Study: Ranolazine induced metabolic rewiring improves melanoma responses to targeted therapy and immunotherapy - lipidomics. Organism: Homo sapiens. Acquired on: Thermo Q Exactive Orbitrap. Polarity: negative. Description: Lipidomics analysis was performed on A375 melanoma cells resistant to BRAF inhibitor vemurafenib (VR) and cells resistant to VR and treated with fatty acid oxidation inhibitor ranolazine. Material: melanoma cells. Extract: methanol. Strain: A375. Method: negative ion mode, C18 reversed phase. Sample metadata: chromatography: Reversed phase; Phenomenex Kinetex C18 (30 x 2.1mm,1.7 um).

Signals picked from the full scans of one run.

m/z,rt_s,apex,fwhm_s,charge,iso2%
137.0596,54,6.7e3,4,-,-
177.9675,55,2.3e4,72,-,-
196.8943,55,1.9e4,26,-,-
188.1286,55,9.0e3,9,-,-
180.0659,55,7.3e3,14,-,-
227.2073,55,6.4e3,4,-,-
358.1376,55,1.4e4,16,-,-
421.8654,55,8.6e3,7,-,-
185.0925,55,7.4e3,3,-,-
196.1086,55,7.3e3,4,-,-
140.0818,55,6.9e3,2,-,-
191.0820,55,9.7e3,10,-,-
311.2957,55,8.3e3,5,-,-
161.0711,55,7.1e3,8,-,-
243.0875,55,6.7e3,4,-,-
318.8772,55,6.4e3,4,-,-
203.9041,55,5.9e3,5,-,-
148.0758,56,1.0e4,41,-,-
403.1972,56,9.1e3,4,-,-
198.1131,56,9.0e3,19,-,-
157.0609,56,8.6e3,5,-,-
347.1712,56,8.0e3,4,-,-
191.0931,56,7.5e3,3,-,-
165.0548,56,6.5e3,4,-,-
213.1242,56,5.7e3,3,-,-
174.9539,56,1.8e4,68,-,-
418.0463,56,1.3e4,9,-,-
174.9332,56,1.3e4,24,-,-
236.9770,57,7.9e4,85,-,-
216.8534,57,2.2e4,49,-,-
240.9683,57,1.6e4,72,-,-
131.0603,57,7.7e3,4,-,-
171.0767,57,6.9e3,5,-,-
140.0342,57,6.4e3,6,-,-
198.0768,57,6.1e3,7,-,-
144.0556,57,7.0e3,4,-,-
255.0873,57,6.7e3,3,-,-
226.1810,57,6.5e3,2,-,-
154.0976,57,7.8e3,7,-,-
225.0249,57,7.7e3,4,-,-
